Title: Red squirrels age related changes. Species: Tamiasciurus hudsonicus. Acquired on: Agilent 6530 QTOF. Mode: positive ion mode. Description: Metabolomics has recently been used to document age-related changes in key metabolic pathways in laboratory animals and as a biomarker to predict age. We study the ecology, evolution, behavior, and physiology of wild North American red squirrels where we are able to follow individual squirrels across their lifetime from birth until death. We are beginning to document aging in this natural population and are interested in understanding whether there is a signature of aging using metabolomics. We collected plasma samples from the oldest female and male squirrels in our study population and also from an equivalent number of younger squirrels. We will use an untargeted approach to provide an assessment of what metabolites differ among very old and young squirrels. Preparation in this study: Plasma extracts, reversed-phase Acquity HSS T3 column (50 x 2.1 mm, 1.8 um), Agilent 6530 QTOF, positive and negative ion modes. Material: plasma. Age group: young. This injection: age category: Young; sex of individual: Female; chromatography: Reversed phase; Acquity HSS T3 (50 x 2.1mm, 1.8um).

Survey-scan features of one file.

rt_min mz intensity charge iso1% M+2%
22.57 328.151 2.8e3 - - -
22.57 98.962 2.7e3 - - -
22.58 463.288 1.8e4 - - -
22.58 145.954 1.7e4 1 9 -
22.58 99.969 1.3e4 - - -
22.58 140.995 1.1e4 - - -
22.58 141.959 1.1e4 - - -
22.58 311.257 7.2e3 1 18 -
22.58 142.990 4.4e3 - - -
22.58 688.425 4.3e3 - - -
22.58 182.979 3.0e3 - - -
22.58 140.961 2.9e3 - - -
22.59 420.775 1.2e4 2 52 -
22.59 167.013 4.0e3 - - -
22.60 290.649 1.4e4 2 32 -
22.60 486.297 7.1e3 - - -
22.60 291.648 6.2e3 - - -
22.60 240.100 5.8e3 - - -
22.60 555.346 4.6e3 2 67 -
22.60 563.338 3.2e3 - - -
22.61 552.330 1.4e4 2 59 -
22.61 805.022 1.0e4 2 89 -
22.61 808.030 9.3e3 2 98 -
22.61 608.325 6.4e3 - - -
22.61 289.649 6.1e3 2 41 -
22.61 184.074 3.5e3 - - -
22.61 311.666 3.0e3 - - -
22.61 987.669 2.8e3 - - -
22.62 604.313 8.5e3 1 44 -
22.62 834.516 6.3e3 1 54 49
22.62 429.333 4.2e3 - - -
22.62 681.442 4.2e3 2 63 -
22.62 606.320 3.7e3 - - -
22.62 822.547 3.7e3 - - -
22.62 522.823 3.2e3 - - -
22.62 528.347 3.0e3 - - -
22.62 650.439 1.6e4 1 39 15
22.62 504.313 1.3e4 - - -
22.62 715.408 1.1e4 - - -
22.62 614.344 9.6e3 1 37 -
22.62 494.351 7.3e3 - - -
22.62 716.425 7.2e3 - - -
22.62 399.308 7.0e3 - - -
22.62 816.539 6.0e3 1 67 31
22.62 297.276 4.6e3 - - -
22.62 287.664 4.6e3 - - -
22.62 657.399 4.6e3 - - -
22.62 640.586 3.8e3 1 54 -
22.62 260.641 3.4e3 - - -
22.63 437.306 1.6e4 - - -
22.63 415.320 1.4e4 1 28 -
22.63 337.270 1.4e4 - - -
22.63 334.207 1.3e4 - - -
22.63 255.232 1.1e4 1 20 -
22.63 443.333 9.0e3 1 31 -
22.63 299.198 8.7e3 - - -
22.63 313.150 8.6e3 1 23 -
22.63 672.421 8.4e3 1 54 24
22.63 350.177 7.1e3 - - -
22.63 377.272 5.7e3 - - -
22.63 339.190 4.9e3 - - -
22.63 167.607 4.8e3 - - -
22.63 427.287 3.7e3 - - -
22.63 356.175 3.7e3 - - -
22.63 597.368 2.8e3 - - -
22.63 678.438 2.7e3 - - -
22.64 273.667 1.3e4 - - -
22.64 575.402 7.7e3 - - -
22.64 336.177 7.6e3 - - -
22.64 535.352 5.4e3 - - -
22.64 340.178 4.6e3 - - -
22.64 319.229 4.0e3 - - -
22.64 452.316 3.4e3 - - -
22.64 714.432 2.8e3 - - -
22.64 599.369 2.7e3 - - -
22.65 671.574 1.7e4 1 55 24
22.65 168.983 1.1e4 - - -
22.65 466.329 7.4e3 - - -
22.65 421.300 6.2e3 - - -
22.65 619.436 5.4e3 - - -
22.65 663.459 5.1e3 - - -
22.65 453.329 4.8e3 - - -
22.65 707.483 3.9e3 - - -
22.65 475.330 3.7e3 - - -
22.65 694.427 3.5e3 1 64 -
22.65 664.442 3.4e3 - - -
22.65 501.355 3.3e3 - - -
22.65 718.438 3.1e3 - - -
22.65 173.961 3.1e3 - - -
22.65 877.725 2.8e3 - - -
22.65 692.440 2.7e3 1 70 -
22.66 331.285 1.2e4 - - -
22.66 274.214 9.6e3 - - -
22.66 403.284 9.2e3 - - -
22.66 497.357 8.6e3 - - -
22.66 313.274 7.8e3 - - -
22.66 185.117 7.4e3 - - -
22.66 638.405 6.8e3 1 52 -
22.66 660.400 5.0e3 - - -
22.66 874.785 4.7e3 - - -
22.66 730.460 4.7e3 - - -
22.66 174.958 4.6e3 - - -
22.66 182.975 3.9e3 - - -
22.66 636.591 3.8e3 1 55 -
22.66 127.960 3.6e3 - - -
22.66 457.278 3.5e3 - - -
22.66 287.235 3.1e3 - - -
22.66 176.953 3.1e3 - - -
22.66 143.030 2.9e3 - - -
22.66 281.175 2.8e3 - - -
22.66 677.449 2.7e3 - - -
22.66 698.424 2.6e3 - - -
22.67 572.363 8.7e3 - - -
22.67 441.209 7.2e3 - - -
22.67 446.801 6.4e3 - - -
22.67 574.383 3.0e3 - - -
22.67 882.520 2.9e3 - - -
22.67 864.536 2.6e3 - - -
22.67 550.385 1.2e4 - - -
22.67 432.775 1.0e4 2 47 -
22.67 312.161 8.7e3 2 35 -
22.67 289.649 8.2e3 - - -
22.67 608.334 6.5e3 - - -
22.67 459.809 3.8e3 - - -
22.67 310.162 3.4e3 - - -
22.67 535.850 2.8e3 - - -
22.68 291.648 1.1e4 - - -
22.68 813.010 7.1e3 2 72 -
22.68 551.831 5.8e3 - - -
22.68 626.298 5.3e3 - - -
22.68 550.830 5.3e3 - - -
22.68 812.511 3.4e3 - - -
22.70 528.377 3.2e3 - - -
22.72 291.150 8.0e3 - - -
22.72 806.528 6.3e3 2 53 -
22.72 311.664 5.4e3 - - -
22.72 548.829 5.3e3 - - -
22.72 811.007 3.9e3 - - -
22.72 810.523 3.6e3 - - -
22.72 289.151 2.6e3 - - -
22.72 532.808 2.6e3 - - -
22.72 554.333 7.8e3 - - -
22.72 522.822 6.9e3 - - -
22.72 783.999 5.9e3 2 96 -
22.72 608.328 5.8e3 - - -
22.72 544.846 4.7e3 - - -
22.72 622.407 4.5e3 - - -
22.72 260.640 4.3e3 - - -
22.72 290.149 3.4e3 - - -
22.72 381.207 3.1e3 - - -
22.73 619.294 1.1e4 - - -
22.73 273.258 1.0e4 1 23 -
22.73 433.783 9.3e3 2 46 -
22.73 445.783 8.5e3 - - -
22.73 651.321 3.0e3 1 49 -
22.74 468.796 9.2e3 1 49 -
22.74 637.954 8.6e3 2 83 -
22.74 198.128 8.1e3 - - -
22.74 361.170 7.8e3 - - -
22.74 343.195 5.7e3 - - -
22.74 367.197 4.6e3 - - -
22.74 467.797 3.3e3 - - -
22.74 616.270 2.9e3 - - -
22.75 604.315 1.2e4 1 45 43
22.75 848.575 9.2e3 1 51 -
22.75 104.107 6.0e3 - - -
22.75 265.253 5.2e3 - - -
22.75 690.451 5.1e3 - - -
22.75 376.776 5.0e3 2 69 -
22.75 860.535 4.6e3 1 59 -
22.75 872.565 3.5e3 - - -
22.75 717.457 3.3e3 - - -
22.75 664.630 3.0e3 - - -
22.76 676.476 1.3e4 - - -
22.76 338.243 9.3e3 - - -
22.76 681.503 8.9e3 - - -
22.76 718.453 8.4e3 1 50 39
22.76 842.557 7.9e3 1 53 38
22.76 698.441 6.7e3 - - -
22.76 691.460 6.4e3 1 55 -
22.76 532.349 6.3e3 - - -
22.76 472.817 6.1e3 - - -
22.76 828.532 5.2e3 1 51 -
22.76 677.470 4.6e3 - - -
22.76 688.441 4.1e3 - - -
22.76 598.303 4.1e3 - - -
22.76 852.536 3.9e3 1 69 -
22.76 730.453 3.7e3 1 62 -
22.76 834.565 3.5e3 - - -
22.76 886.545 3.5e3 1 82 75
22.76 697.457 3.3e3 - - -
22.76 478.361 3.1e3 - - -
22.76 566.341 3.0e3 - - -
22.76 858.560 3.0e3 - - -
22.76 558.357 2.9e3 - - -
22.76 711.448 2.9e3 - - -
22.76 338.750 2.9e3 - - -
22.76 882.525 2.8e3 - - -
22.76 831.550 2.8e3 - - -
22.76 734.465 2.8e3 - - -
22.76 487.275 2.8e3 - - -
22.76 908.543 2.7e3 1 82 -
22.76 744.477 2.7e3 - - -
22.76 818.535 2.6e3 - - -
22.77 542.326 1.1e4 - - -
22.77 263.237 1.0e4 - - -
22.77 856.566 8.3e3 - - -
22.77 569.357 6.6e3 - - -
22.77 868.566 6.6e3 1 55 43
22.77 630.333 6.5e3 - - -
22.77 556.853 6.5e3 - - -
22.77 670.409 6.0e3 1 57 -
22.77 640.366 5.7e3 - - -
22.77 874.586 5.4e3 - - -
22.77 588.347 4.8e3 - - -
22.77 610.408 4.8e3 - - -
22.77 309.242 4.6e3 - - -
22.77 570.359 4.5e3 - - -
22.77 658.410 4.3e3 - - -
22.77 696.453 4.3e3 - - -
22.77 854.548 4.0e3 - - -
22.77 473.325 3.9e3 - - -
22.77 726.440 3.8e3 1 51 -
22.77 648.426 3.7e3 - - -
22.77 716.445 3.4e3 - - -
22.77 510.359 3.3e3 - - -
22.77 283.264 3.3e3 - - -
22.77 708.434 3.2e3 - - -
22.77 645.309 3.2e3 - - -
22.77 740.454 3.1e3 - - -
22.77 674.432 3.1e3 - - -
22.77 746.463 3.0e3 - - -
22.77 758.460 2.9e3 - - -
22.77 810.543 2.7e3 - - -
22.77 809.579 2.7e3 - - -
22.77 568.348 2.6e3 - - -
22.77 335.168 1.7e4 1 25 -
22.77 362.192 1.6e4 - - -
22.77 376.172 1.3e4 1 38 -
22.77 434.791 1.1e4 - - -
22.77 294.672 9.4e3 - - -
22.77 335.255 9.1e3 1 22 -
22.77 702.443 8.1e3 1 37 92
22.77 330.166 7.9e3 1 36 -
22.77 672.417 7.2e3 1 46 -
22.77 341.166 6.5e3 - - -
22.77 360.221 6.1e3 - - -
22.77 561.479 5.8e3 - - -
22.77 467.207 4.5e3 - - -
22.77 650.438 4.2e3 - - -
22.77 623.414 4.0e3 - - -
22.77 621.412 3.9e3 - - -
22.77 756.472 3.8e3 - - -
22.77 611.405 3.4e3 - - -
22.77 729.434 3.0e3 - - -
22.77 840.510 3.0e3 1 62 -
22.77 780.543 2.8e3 - - -
22.77 521.344 2.6e3 - - -
22.78 411.253 1.1e4 1 29 -
22.78 363.194 6.6e3 - - -
22.78 180.615 5.7e3 2 34 -
22.78 326.225 4.8e3 - - -
22.78 334.170 4.7e3 - - -
22.78 391.289 3.5e3 - - -
22.78 680.452 2.9e3 - - -
22.78 303.657 2.7e3 - - -
22.78 459.325 2.6e3 - - -
22.79 160.101 1.0e4 2 17 -
22.79 389.272 5.1e3 - - -
22.79 485.359 4.9e3 - - -
22.79 820.474 3.7e3 - - -
22.79 430.179 3.7e3 - - -
22.79 429.299 3.5e3 - - -
22.79 696.652 3.2e3 - - -
22.79 307.252 2.7e3 - - -
22.80 288.233 1.1e4 - - -
22.80 323.257 1.1e4 1 26 -
22.80 639.397 3.7e3 - - -
22.80 629.438 2.9e3 - - -
22.80 364.198 2.8e3 - - -
22.80 555.367 2.6e3 - - -
22.81 366.193 1.2e4 - - -
22.81 457.347 1.2e4 - - -
22.81 501.376 1.1e4 1 38 -
22.81 413.322 1.0e4 - - -
22.81 589.430 8.4e3 1 43 -
22.81 366.263 6.3e3 - - -
22.81 721.504 4.4e3 - - -
22.81 368.193 4.2e3 - - -
22.81 367.203 3.6e3 - - -
22.81 765.530 3.3e3 - - -
22.82 519.448 1.2e4 - - -
22.82 273.257 1.1e4 - - -
22.82 664.451 7.9e3 - - -
22.82 633.458 7.0e3 1 48 -
22.82 307.199 6.7e3 - - -
22.82 475.339 6.3e3 - - -
22.82 677.477 5.5e3 - - -
22.82 350.197 2.9e3 - - -
22.82 584.469 2.8e3 - - -
22.82 615.446 2.8e3 - - -
22.82 530.358 1.3e4 1 34 22
22.82 718.464 7.9e3 - - -
22.82 367.283 6.9e3 - - -
22.82 719.477 3.6e3 - - -
22.82 687.549 2.8e3 - - -
22.83 713.427 1.3e4 1 47 -
22.83 141.960 1.2e4 - - -
22.83 331.264 1.1e4 1 27 18
22.83 252.642 6.0e3 - - -
22.83 469.332 5.1e3 1 32 -
22.83 353.252 4.2e3 - - -
22.83 716.454 4.0e3 - - -
22.83 665.446 3.4e3 - - -
22.83 188.979 3.2e3 - - -
22.84 140.995 1.7e4 - - -
22.84 101.965 7.4e3 - - -
22.84 387.184 6.6e3 - - -
22.84 167.010 4.9e3 - - -
22.84 428.792 3.8e3 - - -
22.84 98.962 3.3e3 - - -
22.84 902.814 2.8e3 - - -
22.85 405.300 8.3e3 - - -
22.85 142.990 5.8e3 - - -
22.85 182.970 5.4e3 - - -
22.85 297.658 4.6e3 - - -
22.85 618.333 4.4e3 - - -
22.85 633.311 3.9e3 - - -
22.85 557.353 3.5e3 1 54 74
22.85 349.278 2.8e3 - - -
22.86 385.238 5.4e3 - - -
22.87 350.301 3.9e3 - - -
22.87 406.317 3.4e3 - - -
22.87 168.614 9.9e3 - - -
22.87 377.297 4.7e3 - - -
22.87 455.330 4.4e3 - - -
22.87 598.387 3.9e3 - - -
22.87 876.551 3.2e3 - - -
22.87 722.463 2.7e3 - - -
22.87 321.247 2.6e3 - - -
22.88 351.232 1.5e4 - - -
22.88 301.213 1.3e4 - - -
22.88 393.220 1.3e4 1 27 -
22.88 519.357 1.1e4 - - -
22.88 345.213 1.1e4 1 22 -
22.88 565.355 1.1e4 1 50 -
22.88 399.221 8.2e3 1 22 -
22.88 844.566 7.2e3 - - -
22.88 425.232 5.7e3 1 46 -
22.88 626.454 5.6e3 - - -
22.88 274.673 5.5e3 - - -
22.88 477.357 5.1e3 - - -
22.88 810.566 4.9e3 1 49 -
22.88 852.550 4.6e3 - - -
22.88 253.650 4.5e3 - - -
22.88 804.560 4.4e3 - - -
22.88 535.377 4.1e3 - - -
22.88 780.544 4.1e3 - - -
22.88 353.239 3.9e3 - - -
22.88 703.542 3.9e3 - - -
22.88 313.170 3.8e3 - - -
22.88 627.448 3.8e3 - - -
22.88 402.792 3.6e3 - - -
22.88 702.454 3.6e3 - - -
22.88 543.354 3.5e3 - - -
22.88 635.435 3.5e3 - - -
22.88 591.385 3.3e3 - - -
22.88 730.467 3.3e3 - - -
22.88 826.529 3.2e3 - - -
22.88 615.433 3.0e3 - - -
22.88 728.459 3.0e3 - - -
22.88 868.553 3.0e3 - - -
22.88 189.128 2.9e3 - - -
22.88 754.470 2.9e3 - - -
22.88 605.324 2.8e3 - - -
22.88 846.590 2.8e3 1 62 -
22.88 716.461 2.7e3 - - -
22.88 872.563 2.7e3 - - -
22.88 698.435 2.7e3 - - -
22.89 393.296 1.7e4 1 27 -
22.89 307.264 1.4e4 1 23 -
22.89 352.203 1.4e4 - - -
22.89 306.277 1.1e4 - - -
22.89 341.203 1.0e4 1 28 -
22.89 523.359 7.8e3 - - -
22.89 416.226 7.3e3 1 43 -
22.89 338.199 6.2e3 - - -
22.89 406.180 5.9e3 - - -
22.89 383.214 5.6e3 - - -
22.89 573.409 5.2e3 - - -
22.89 370.217 5.1e3 1 39 -
22.89 575.409 4.5e3 - - -
22.89 365.182 4.3e3 - - -
22.89 813.530 4.2e3 - - -
22.89 369.208 4.0e3 - - -
22.89 714.446 3.7e3 - - -
22.89 327.222 3.7e3 - - -
22.89 788.526 3.5e3 - - -
22.89 364.190 3.1e3 - - -
22.89 501.354 3.0e3 - - -
